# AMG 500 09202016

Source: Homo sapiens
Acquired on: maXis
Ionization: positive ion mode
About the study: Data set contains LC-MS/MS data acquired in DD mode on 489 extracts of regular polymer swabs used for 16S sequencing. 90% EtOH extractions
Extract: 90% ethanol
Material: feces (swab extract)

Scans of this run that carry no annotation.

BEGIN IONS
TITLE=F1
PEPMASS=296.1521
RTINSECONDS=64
84.079 127
102.066 318
124.081 97
133.086 150
136.075 206
146.095 133
151.020 106
201.130 130
207.131 159
211.963 97
227.888 103
229.104 100
233.062 94
244.910 100
256.959 159
292.013 127
294.147 304
296.152 999
END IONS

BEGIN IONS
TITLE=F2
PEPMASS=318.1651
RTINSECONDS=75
89.060 130
133.089 305
156.140 92
163.016 236
164.912 130
189.067 107
192.910 122
205.944 149
218.271 133
219.114 137
226.903 99
237.880 133
248.901 107
271.970 107
293.884 114
301.229 168
316.118 153
318.165 999
END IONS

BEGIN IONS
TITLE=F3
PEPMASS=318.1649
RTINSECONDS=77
86.096 47
89.060 140
113.106 52
133.082 52
189.048 49
201.127 49
228.907 37
230.925 52
251.075 44
251.855 59
259.826 43
260.983 47
275.890 52
289.821 52
307.194 35
308.884 49
316.157 111
318.165 999
END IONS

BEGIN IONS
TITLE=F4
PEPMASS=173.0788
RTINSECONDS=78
84.961 620
90.902 290
97.992 870
104.005 266
116.001 370
118.062 370
133.118 258
134.068 330
136.073 451
138.124 354
140.044 395
145.075 459
146.984 274
148.978 516
150.015 693
150.077 999
155.976 298
173.079 991
END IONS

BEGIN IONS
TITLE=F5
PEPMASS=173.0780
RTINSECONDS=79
97.993 81
116.001 98
125.984 98
132.006 90
136.073 104
138.025 127
143.998 170
144.968 113
145.078 999
149.944 107
150.013 191
150.084 159
154.081 98
159.085 110
161.086 231
167.002 66
170.073 104
173.079 468
END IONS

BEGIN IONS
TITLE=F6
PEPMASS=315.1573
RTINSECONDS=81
80.060 61
114.088 51
132.102 81
145.021 70
161.066 81
225.066 72
233.069 57
237.880 59
251.082 62
273.015 62
281.896 61
285.101 56
286.121 57
291.901 89
292.128 54
312.935 97
313.212 64
315.157 999
END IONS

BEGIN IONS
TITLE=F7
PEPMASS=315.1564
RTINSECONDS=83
84.960 180
116.070 66
145.016 104
163.031 155
181.038 80
237.877 68
251.082 140
261.903 76
263.138 80
263.901 94
268.893 72
270.921 88
271.135 70
277.098 130
282.925 70
291.904 100
295.108 94
315.155 999
END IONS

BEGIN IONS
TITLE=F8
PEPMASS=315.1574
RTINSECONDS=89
110.977 136
125.107 145
144.078 250
161.065 131
163.027 359
190.967 136
193.067 149
204.980 158
207.052 285
217.104 241
233.063 180
250.018 206
250.997 188
251.081 456
263.909 180
277.095 263
293.148 131
315.159 999
END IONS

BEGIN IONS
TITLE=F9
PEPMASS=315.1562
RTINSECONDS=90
87.045 81
89.060 221
109.103 100
139.052 81
145.016 81
150.058 72
150.932 68
163.027 240
166.089 72
177.114 85
197.050 76
200.069 74
207.050 74
238.996 81
291.902 102
295.102 74
302.927 70
315.158 999
END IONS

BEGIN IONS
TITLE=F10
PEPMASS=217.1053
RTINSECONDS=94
83.085 67
106.965 85
118.068 120
132.102 96
150.936 104
151.938 107
195.172 43
207.073 91
217.103 999
END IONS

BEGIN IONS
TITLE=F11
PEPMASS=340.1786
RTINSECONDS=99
89.060 51
95.086 47
129.971 44
133.086 47
142.037 47
149.038 52
159.070 33
171.132 39
174.954 47
177.107 41
190.122 49
203.009 32
262.009 37
289.849 49
293.894 31
306.862 40
309.920 39
340.179 999
END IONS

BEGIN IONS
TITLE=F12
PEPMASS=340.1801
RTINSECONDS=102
89.056 26
109.103 35
111.058 50
196.831 27
207.049 36
208.883 17
214.052 23
224.106 33
226.874 19
240.168 14
273.112 24
297.875 27
313.374 36
315.390 45
315.886 29
322.169 39
338.182 26
340.178 999
END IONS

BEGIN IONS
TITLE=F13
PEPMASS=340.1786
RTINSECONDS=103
107.066 41
133.087 30
188.926 31
219.115 26
230.979 33
232.028 30
233.835 28
237.960 43
254.960 29
258.909 36
264.231 27
331.685 38
332.175 28
337.661 40
338.142 44
338.175 30
338.674 31
340.178 999
END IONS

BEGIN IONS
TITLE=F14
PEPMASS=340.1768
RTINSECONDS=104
133.089 72
200.071 48
202.884 69
207.052 35
214.110 76
255.867 78
264.711 72
271.168 85
285.278 59
292.193 56
294.961 63
304.988 52
314.928 46
325.831 48
333.900 41
340.181 999
END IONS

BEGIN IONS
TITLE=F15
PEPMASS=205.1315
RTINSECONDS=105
131.011 63
133.015 73
163.945 106
175.903 95
177.863 35
178.117 419
179.120 174
184.890 87
196.140 114
197.042 76
205.133 999
END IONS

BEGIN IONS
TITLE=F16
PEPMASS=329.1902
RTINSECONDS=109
87.044 115
89.061 999
90.064 98
131.066 156
133.085 203
137.076 112
144.078 291
163.150 156
166.093 132
177.112 183
201.921 149
242.950 129
256.896 125
263.907 698
265.917 105
286.926 105
287.290 139
327.217 119
END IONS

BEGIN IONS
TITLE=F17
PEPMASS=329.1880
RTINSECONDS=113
87.043 123
89.059 999
90.063 220
133.085 281
134.091 144
144.077 624
166.084 184
177.116 119
179.118 119
206.851 126
217.101 173
240.912 148
249.903 274
263.905 281
264.908 184
281.917 180
282.920 166
327.287 144
END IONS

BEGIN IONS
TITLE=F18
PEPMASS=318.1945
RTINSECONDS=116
80.055 428
87.043 104
89.058 999
102.064 131
115.052 96
116.936 66
133.084 448
141.055 189
177.112 239
178.111 66
221.133 85
255.995 96
261.130 139
266.914 143
284.923 81
298.861 77
299.888 112
301.831 93
END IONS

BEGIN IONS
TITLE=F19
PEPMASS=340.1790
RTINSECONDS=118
80.054 6
84.020 6
89.056 9
95.080 6
111.044 6
133.084 13
144.083 11
145.020 7
166.088 15
188.880 8
283.080 6
297.031 8
315.879 6
331.213 7
338.129 9
338.170 15
338.405 6
340.179 999
END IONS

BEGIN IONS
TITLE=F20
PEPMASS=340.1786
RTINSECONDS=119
89.058 27
133.084 9
155.100 9
163.033 10
174.935 6
177.110 18
186.094 7
251.083 7
253.785 7
261.912 9
284.207 8
295.075 9
303.113 7
332.035 9
333.893 8
337.869 7
338.169 18
340.179 999
END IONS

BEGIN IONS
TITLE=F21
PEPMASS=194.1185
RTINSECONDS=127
87.045 158
124.952 102
135.045 337
148.110 89
149.969 130
166.003 89
176.983 102
186.933 110
194.117 999
END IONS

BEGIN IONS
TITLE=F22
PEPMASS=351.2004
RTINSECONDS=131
78.048 139
86.098 122
89.059 999
131.027 108
133.084 208
144.075 244
163.962 103
166.091 194
175.094 128
177.116 250
188.101 111
276.920 108
283.178 125
288.146 125
293.124 103
327.208 100
329.884 125
349.180 275
END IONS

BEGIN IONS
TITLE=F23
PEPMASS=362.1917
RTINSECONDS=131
83.091 6
89.059 61
107.026 8
133.085 46
144.075 10
166.092 13
189.105 6
200.132 10
206.092 7
218.106 8
239.161 6
253.986 10
311.052 7
328.383 6
337.672 6
359.682 14
360.184 19
362.190 999
END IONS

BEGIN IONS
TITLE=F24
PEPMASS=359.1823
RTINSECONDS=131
87.043 100
89.059 195
103.036 90
124.994 87
133.087 260
163.029 69
166.086 150
177.113 118
215.926 65
218.094 63
222.882 66
250.760 77
251.086 117
262.876 78
283.170 70
293.862 87
297.174 108
359.182 999
END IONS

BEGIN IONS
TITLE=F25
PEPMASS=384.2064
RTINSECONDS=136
89.061 40
118.919 16
133.015 14
133.086 18
137.071 16
156.082 16
168.927 15
178.140 18
188.102 17
231.051 15
311.985 14
328.817 17
331.211 19
352.359 23
381.704 15
382.194 23
382.704 15
384.206 999
END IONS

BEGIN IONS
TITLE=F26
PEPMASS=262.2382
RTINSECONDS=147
102.090 52
123.115 58
129.071 42
138.984 47
142.072 57
143.072 63
146.115 28
150.983 62
159.087 55
174.025 75
196.167 35
200.199 306
204.958 57
207.048 45
226.883 43
227.140 35
228.889 33
262.236 999
END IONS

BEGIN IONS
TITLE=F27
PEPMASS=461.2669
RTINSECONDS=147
80.058 73
89.059 999
103.037 68
103.076 61
133.085 799
134.089 89
144.076 437
146.099 59
166.091 270
177.112 390
178.116 85
188.102 270
219.077 64
221.138 57
283.183 90
347.172 62
458.216 80
459.284 106
END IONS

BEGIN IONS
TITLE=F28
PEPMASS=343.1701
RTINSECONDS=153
120.078 54
128.051 51
135.083 85
153.074 49
163.076 62
189.907 78
199.126 59
203.140 72
227.069 49
227.101 137
249.968 80
273.160 49
276.118 65
278.173 51
325.119 55
334.108 73
341.146 129
343.171 999
END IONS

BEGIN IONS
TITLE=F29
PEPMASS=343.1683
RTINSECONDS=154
91.052 84
98.022 73
99.983 67
167.042 90
169.981 90
213.103 73
226.119 71
234.162 109
254.964 75
262.128 88
264.050 98
291.249 73
296.001 67
309.664 80
324.073 71
336.856 67
341.158 480
343.171 999
END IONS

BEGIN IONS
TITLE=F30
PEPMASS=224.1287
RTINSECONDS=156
108.080 78
111.115 57
116.987 73
121.063 83
140.962 91
142.033 190
150.089 112
159.968 107
194.083 78
196.087 31
218.007 57
222.143 81
224.125 999
END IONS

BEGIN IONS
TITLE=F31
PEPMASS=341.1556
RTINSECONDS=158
117.057 148
124.097 120
126.090 111
140.936 135
171.099 108
182.004 111
195.099 126
226.036 117
247.994 117
270.186 145
274.966 114
281.135 267
307.081 108
324.137 111
333.276 117
339.149 151
339.184 599
341.155 999
END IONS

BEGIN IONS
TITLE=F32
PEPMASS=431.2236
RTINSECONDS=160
86.096 68
89.060 174
106.075 56
107.071 85
143.081 58
156.986 59
165.055 70
191.078 58
203.076 76
224.078 64
275.058 68
287.142 71
313.890 68
380.168 67
421.839 68
428.211 64
429.219 102
431.224 999
END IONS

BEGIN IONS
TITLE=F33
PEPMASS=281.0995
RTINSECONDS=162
81.068 356
84.076 241
121.101 448
132.072 253
139.117 413
146.120 448
151.071 425
184.111 172
212.066 367
221.096 517
223.107 195
240.065 310
261.120 241
279.161 999
279.240 402
END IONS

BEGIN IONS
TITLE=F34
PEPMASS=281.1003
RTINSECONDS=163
131.068 87
166.100 106
171.064 95
191.141 153
193.100 106
193.196 98
195.060 277
219.112 124
221.114 208
222.944 142
226.140 120
227.021 124
256.046 120
263.075 139
279.101 91
279.124 262
279.157 91
281.100 999
END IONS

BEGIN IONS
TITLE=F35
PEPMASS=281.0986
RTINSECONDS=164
97.067 52
130.062 70
139.034 52
145.081 75
149.060 114
163.151 49
165.134 65
170.928 52
172.087 49
193.092 49
195.060 126
202.107 52
256.056 56
261.114 56
276.703 94
279.160 51
279.200 87
281.101 999
END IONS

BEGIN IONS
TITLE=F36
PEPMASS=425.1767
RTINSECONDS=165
83.086 183
125.087 98
143.093 75
160.045 110
208.102 79
214.145 77
221.070 75
243.121 87
283.159 77
305.135 204
313.662 100
357.243 75
365.156 289
370.088 79
382.222 95
423.164 110
423.197 93
425.177 999
END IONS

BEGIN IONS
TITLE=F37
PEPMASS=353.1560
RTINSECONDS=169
105.069 618
126.093 961
131.089 371
135.089 371
143.107 980
176.116 457
185.136 447
188.078 571
207.989 561
224.137 466
259.183 371
273.116 533
293.138 999
295.147 438
326.047 533
328.682 409
351.146 523
351.200 390
END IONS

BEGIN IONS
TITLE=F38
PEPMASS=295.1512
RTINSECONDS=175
95.085 80
107.084 34
131.089 31
150.091 36
151.113 45
153.130 96
233.073 37
233.111 67
234.149 31
235.133 228
236.142 71
243.114 35
249.105 31
262.142 44
264.050 47
277.143 30
293.212 57
295.149 999
END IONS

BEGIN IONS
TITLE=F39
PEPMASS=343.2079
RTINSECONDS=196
92.059 18
122.097 21
127.094 26
131.090 21
133.098 45
160.051 22
171.133 25
173.127 27
191.106 32
205.125 26
205.160 39
223.074 28
240.235 176
256.033 23
257.048 54
283.139 19
330.030 75
343.209 999
END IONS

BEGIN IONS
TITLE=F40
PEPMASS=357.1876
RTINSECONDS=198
93.068 20
105.066 28
166.071 37
179.033 31
195.065 32
216.132 30
237.187 27
251.057 33
251.161 29
255.119 29
277.009 50
279.000 34
321.075 26
343.701 26
355.136 97
355.198 24
355.244 298
357.187 999
END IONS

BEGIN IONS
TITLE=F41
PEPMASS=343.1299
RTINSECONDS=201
79.055 35
84.077 55
85.100 41
87.043 29
89.103 51
119.084 37
197.120 40
199.210 31
205.157 41
240.230 93
250.165 33
283.141 58
296.021 35
299.174 40
318.181 115
341.199 68
341.286 91
343.130 999
END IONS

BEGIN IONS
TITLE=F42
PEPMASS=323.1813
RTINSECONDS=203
81.072 45
97.096 50
107.085 108
121.104 66
123.114 45
138.091 47
165.087 38
177.045 41
183.135 46
239.154 63
261.144 183
263.136 73
264.170 59
265.137 46
265.187 64
281.116 39
321.166 306
323.182 999
END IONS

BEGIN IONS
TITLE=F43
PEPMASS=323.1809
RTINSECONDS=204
81.071 211
95.082 46
98.061 63
105.070 63
120.090 76
145.016 59
167.053 65
179.146 63
181.150 46
233.149 39
239.165 102
263.167 55
265.145 109
285.260 44
303.223 78
321.166 68
321.230 48
323.179 999
END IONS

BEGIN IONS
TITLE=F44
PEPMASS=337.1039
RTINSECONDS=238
112.062 59
134.058 33
141.025 52
141.165 52
155.154 55
166.816 53
185.013 40
202.159 43
219.175 83
233.113 43
245.122 84
274.267 55
277.182 181
295.118 46
308.087 50
335.210 34
337.102 999
END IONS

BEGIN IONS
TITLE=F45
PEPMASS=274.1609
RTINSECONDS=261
88.047 73
138.134 69
143.003 105
152.057 67
161.064 357
163.028 256
181.032 94
187.025 75
188.023 64
189.047 82
207.053 236
223.047 75
227.201 337
230.245 94
251.079 449
272.260 200
272.330 86
274.162 999
END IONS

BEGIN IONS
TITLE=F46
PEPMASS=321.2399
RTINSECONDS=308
116.983 38
133.102 47
135.037 31
142.080 52
163.142 45
171.129 41
217.163 46
234.189 20
319.225 101
321.242 999
END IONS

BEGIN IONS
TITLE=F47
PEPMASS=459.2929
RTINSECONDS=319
81.071 9
89.058 11
144.076 11
218.103 8
227.199 10
251.083 20
283.265 36
284.270 8
406.181 8
427.272 8
456.288 11
456.786 21
457.021 9
457.269 8
457.311 141
457.348 54
457.783 8
459.294 999
END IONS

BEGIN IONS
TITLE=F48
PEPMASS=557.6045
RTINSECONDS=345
105.113 10
131.140 6
149.197 13
187.142 14
248.196 8
261.246 7
275.224 14
301.260 6
319.271 61
320.280 7
372.413 7
499.578 42
500.583 13
513.552 16
554.591 43
555.096 41
555.601 15
557.604 999
END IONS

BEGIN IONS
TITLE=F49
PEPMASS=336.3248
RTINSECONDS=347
79.068 9
119.109 17
123.074 8
134.111 9
136.144 28
138.134 9
150.123 77
150.848 13
151.128 16
152.141 70
194.123 66
195.131 89
209.149 12
211.151 8
224.175 691
225.180 45
226.182 10
336.325 999
END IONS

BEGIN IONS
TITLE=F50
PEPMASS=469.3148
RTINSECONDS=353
76.982 5
81.065 6
109.099 7
139.054 9
162.857 6
174.075 6
175.079 5
187.059 17
197.090 7
198.174 6
231.089 6
291.295 7
311.293 11
411.309 6
447.193 6
467.333 6
469.314 999
END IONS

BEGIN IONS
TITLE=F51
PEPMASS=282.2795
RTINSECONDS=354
83.084 454
91.055 999
97.097 493
98.103 415
109.098 441
121.102 454
139.111 506
155.089 480
163.153 441
186.056 584
205.199 337
246.200 467
252.185 208
END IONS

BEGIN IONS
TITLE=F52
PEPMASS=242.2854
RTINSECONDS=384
158.069 104
161.096 55
161.135 89
242.288 999
END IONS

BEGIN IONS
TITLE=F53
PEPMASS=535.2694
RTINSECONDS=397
389.175 56
390.181 55
401.175 43
402.182 52
403.189 52
404.198 83
405.208 108
417.205 45
419.223 122
420.224 55
431.224 53
433.200 85
435.254 98
447.214 141
447.248 45
507.273 93
533.254 382
535.269 999
END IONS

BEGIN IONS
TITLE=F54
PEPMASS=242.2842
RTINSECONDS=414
95.088 137
157.011 71
162.872 52
242.285 999
END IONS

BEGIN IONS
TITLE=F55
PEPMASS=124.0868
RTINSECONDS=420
102.729 54
124.087 999
END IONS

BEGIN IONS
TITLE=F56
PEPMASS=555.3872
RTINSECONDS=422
123.082 18
143.083 21
143.129 18
157.112 20
167.073 21
193.197 29
197.130 23
199.151 19
218.112 19
227.197 48
252.281 28
271.113 22
313.281 20
491.424 29
509.381 20
519.501 20
530.768 19
555.386 999
END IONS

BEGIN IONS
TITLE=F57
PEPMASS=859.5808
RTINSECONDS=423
87.047 14
117.086 12
121.102 12
146.112 19
227.201 25
233.170 12
487.078 14
501.300 23
545.322 16
659.439 12
660.905 15
855.610 99
855.694 32
856.621 57
856.986 16
857.508 14
857.620 17
859.578 999
END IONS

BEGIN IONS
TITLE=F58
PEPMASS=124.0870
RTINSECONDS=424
123.053 114
123.093 179
124.086 999
END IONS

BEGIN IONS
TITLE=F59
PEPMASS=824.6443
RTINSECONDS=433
107.087 13
121.103 30
143.084 14
171.137 37
175.142 27
177.109 13
199.166 32
207.163 17
227.201 438
228.202 36
255.231 60
283.264 16
581.432 14
640.462 14
820.531 15
821.522 49
822.543 15
824.645 999
END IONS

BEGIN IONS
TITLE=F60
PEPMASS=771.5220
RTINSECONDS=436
117.090 8
227.201 42
228.204 16
311.290 11
363.163 9
413.247 16
457.272 28
458.280 11
487.320 14
517.292 11
545.328 112
546.336 21
573.365 11
767.559 17
768.573 26
769.534 9
769.576 9
771.524 999
END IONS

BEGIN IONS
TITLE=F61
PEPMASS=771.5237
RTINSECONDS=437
117.092 11
201.165 6
227.201 14
275.108 7
311.296 16
413.254 17
457.279 23
458.271 8
487.322 8
517.292 7
545.335 44
546.326 12
571.351 12
573.366 13
767.572 14
768.565 17
769.564 11
771.523 999
END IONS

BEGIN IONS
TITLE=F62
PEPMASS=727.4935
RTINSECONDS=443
95.086 13
117.092 32
173.137 14
227.200 51
319.136 36
320.146 16
369.234 14
369.264 13
443.302 15
457.283 29
473.267 11
501.304 231
502.314 47
724.540 33
724.840 18
725.515 62
725.848 22
727.497 999
END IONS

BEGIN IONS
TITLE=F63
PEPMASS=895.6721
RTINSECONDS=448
199.168 15
227.200 945
228.204 136
229.208 17
255.231 999
256.235 167
257.236 14
271.227 11
283.264 14
299.258 16
359.278 15
387.310 14
END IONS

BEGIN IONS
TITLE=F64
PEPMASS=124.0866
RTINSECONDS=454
83.060 171
124.088 999
END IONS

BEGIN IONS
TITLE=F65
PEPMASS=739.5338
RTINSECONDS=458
87.043 11
95.083 9
135.107 9
159.120 10
171.117 9
172.140 10
204.185 12
210.163 10
309.275 14
310.300 12
359.290 12
412.289 10
430.889 10
500.457 10
735.461 10
735.565 11
737.610 9
739.536 999
END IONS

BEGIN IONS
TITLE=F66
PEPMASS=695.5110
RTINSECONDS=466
109.101 13
120.087 12
135.118 19
137.134 12
161.133 10
189.125 12
201.168 11
239.178 11
282.273 10
309.281 19
323.231 12
339.269 16
414.299 104
415.311 30
552.536 24
692.453 16
692.510 12
695.509 999
END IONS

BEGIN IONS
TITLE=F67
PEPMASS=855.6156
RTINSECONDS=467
149.021 9
171.140 6
199.168 29
200.170 16
255.234 5
309.281 40
310.280 6
311.290 10
683.468 7
851.667 28
852.674 28
853.668 9
855.617 999
END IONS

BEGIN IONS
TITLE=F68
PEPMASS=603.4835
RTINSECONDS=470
98.984 16
171.136 36
199.169 143
200.169 13
227.162 10
227.200 999
228.204 146
229.205 11
255.233 181
256.234 20
283.267 35
END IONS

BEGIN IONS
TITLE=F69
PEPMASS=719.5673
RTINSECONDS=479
227.200 999
228.204 139
229.204 16
255.232 970
256.236 162
257.238 13
271.225 11
END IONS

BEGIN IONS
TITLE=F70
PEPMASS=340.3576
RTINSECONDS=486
100.077 442
111.077 542
133.087 371
147.083 471
198.187 457
228.231 257
229.854 343
270.289 771
321.313 628
323.328 314
324.098 157
337.407 157
338.266 400
338.310 500
338.349 999
END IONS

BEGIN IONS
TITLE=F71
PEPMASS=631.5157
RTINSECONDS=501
81.068 23
95.091 28
118.992 27
171.138 63
172.143 37
179.118 23
199.170 320
200.173 71
227.200 999
228.203 141
255.232 893
256.236 158
257.243 37
268.171 27
283.263 348
284.268 155
311.297 31
333.219 25
END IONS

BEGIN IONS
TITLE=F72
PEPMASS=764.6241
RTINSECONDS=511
85.099 20
95.085 15
199.168 218
200.171 17
227.200 932
228.203 106
229.208 19
255.230 223
256.235 40
283.263 999
284.264 169
285.267 18
311.296 186
312.296 47
513.345 18
539.362 23
569.394 18
764.624 591
END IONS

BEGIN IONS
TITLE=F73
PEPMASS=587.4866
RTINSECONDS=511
95.088 49
113.133 27
158.800 28
171.137 110
175.039 30
197.131 29
199.169 266
212.208 26
213.129 26
227.201 999
228.204 131
255.232 883
256.236 110
282.288 26
283.208 35
283.261 256
284.260 28
311.290 124
END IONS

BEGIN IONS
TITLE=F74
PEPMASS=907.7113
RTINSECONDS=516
83.085 13
133.087 10
227.200 999
228.204 138
229.209 14
255.231 235
256.236 47
271.224 17
283.262 256
284.267 38
309.276 10
311.294 947
312.298 176
313.298 20
315.253 13
355.324 16
359.278 11
END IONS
